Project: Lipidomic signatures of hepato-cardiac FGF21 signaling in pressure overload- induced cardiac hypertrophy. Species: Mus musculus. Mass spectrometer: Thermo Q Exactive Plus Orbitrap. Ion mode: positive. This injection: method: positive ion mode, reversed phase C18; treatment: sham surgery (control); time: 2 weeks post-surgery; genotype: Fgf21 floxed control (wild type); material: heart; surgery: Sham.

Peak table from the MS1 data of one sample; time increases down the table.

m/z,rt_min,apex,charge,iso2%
458.4204,3.30,7.4e5,1,-
756.6198,3.31,1.8e5,-,-
560.4232,3.32,2.5e5,1,-
490.4254,3.32,1.9e5,1,-
574.4388,3.32,1.5e5,-,-
473.3178,3.32,1.1e5,-,-
526.4106,3.32,1.0e5,-,-
651.6033,3.34,1.0e5,-,-
667.4606,3.34,8.4e4,2,-
312.3255,3.34,7.9e4,-,-
662.4100,3.35,1.5e5,-,-
881.5890,3.35,8.6e4,1,-
676.4258,3.35,8.4e4,-,-
290.2836,3.35,8.2e4,-,-
759.5648,3.36,1.0e6,1,26
550.4830,3.36,9.7e4,-,-
450.3938,3.37,1.0e5,-,-
225.2090,3.40,2.6e5,-,-
512.4677,3.41,7.8e4,-,-
576.4187,3.42,1.1e5,-,-
800.6463,3.42,9.7e4,-,-
546.4081,3.44,4.0e5,-,-
712.5940,3.44,3.1e5,1,-
560.4235,3.44,2.0e5,-,-
584.4527,3.44,1.7e5,-,-
459.3026,3.44,1.1e5,-,-
368.4247,3.48,1.7e6,1,3
822.5649,3.48,3.3e5,1,14
458.4205,3.48,3.1e5,1,-
820.5490,3.48,2.9e5,1,-
838.5596,3.49,1.7e5,1,-
736.5510,3.50,1.4e5,-,-
749.5459,3.50,8.7e4,-,-
385.2732,3.52,2.9e6,1,-
884.5435,3.52,2.3e6,1,16
889.4988,3.52,7.0e5,1,16
867.5172,3.52,4.3e5,1,-
912.5748,3.52,3.4e5,1,-
926.5905,3.52,2.4e5,1,-
968.6372,3.52,2.4e5,1,-
954.6215,3.52,2.2e5,1,-
911.4807,3.52,2.0e5,1,-
849.5065,3.52,1.4e5,1,-
388.2690,3.52,1.2e5,-,-
580.4337,3.54,7.8e5,1,7
702.2137,3.54,5.8e5,1,-
497.4673,3.56,1.6e6,1,-
410.3624,3.56,1.2e6,1,-
511.4832,3.56,7.9e5,1,-
455.4204,3.56,5.0e5,1,-
469.4361,3.56,3.2e5,-,-
606.4491,3.56,2.1e5,1,-
774.5644,3.56,2.0e5,1,-
154.1225,3.56,1.4e5,-,-
756.6192,3.56,1.3e5,-,-
483.4518,3.56,1.1e5,-,-
668.5672,3.58,4.2e5,1,-
484.4359,3.58,1.7e5,1,-
195.1227,3.58,1.5e5,-,-
312.3255,3.58,1.4e5,-,-
510.4519,3.59,1.1e5,1,-
705.5775,3.60,1.1e5,1,-
772.5486,3.62,9.1e4,1,-
798.5652,3.65,9.9e4,1,-
478.4256,3.65,9.1e4,-,-
338.3412,3.70,1.3e6,1,-
860.5443,3.70,2.3e5,1,14
361.2734,3.70,1.6e5,-,-
865.4999,3.70,9.0e4,1,-
712.5940,3.72,1.5e5,1,-
410.3180,3.73,8.0e5,1,-
468.3714,3.73,1.7e5,1,-
830.4976,3.73,1.0e5,1,-
497.4234,3.73,8.3e4,-,-
409.3102,3.73,8.0e4,-,-
624.5417,3.74,5.9e5,1,-
886.5602,3.78,2.0e5,1,-
387.2894,3.78,1.7e5,-,-
891.5157,3.78,8.2e4,1,-
473.2649,3.79,1.9e5,1,-
806.5699,3.79,1.1e5,-,-
513.8429,3.79,9.7e4,-,-
360.2379,3.81,1.3e5,-,-
474.2846,3.81,9.1e4,-,-
176.1393,3.81,7.7e4,-,-
836.5445,3.82,9.6e5,1,-
337.2732,3.82,9.0e5,1,-
385.2737,3.82,7.5e5,1,-
841.4998,3.82,4.1e5,1,14
819.5180,3.82,1.9e5,1,-
864.5757,3.82,1.8e5,1,-
195.1228,3.82,1.4e5,-,-
878.5912,3.82,1.3e5,1,-
863.4817,3.82,1.3e5,1,-
801.5069,3.82,1.0e5,-,-
920.6383,3.82,8.9e4,-,-
906.6225,3.82,7.7e4,-,-
673.5285,3.83,9.4e4,-,-
521.4317,3.87,1.8e5,1,-
511.4838,3.87,1.1e5,-,-
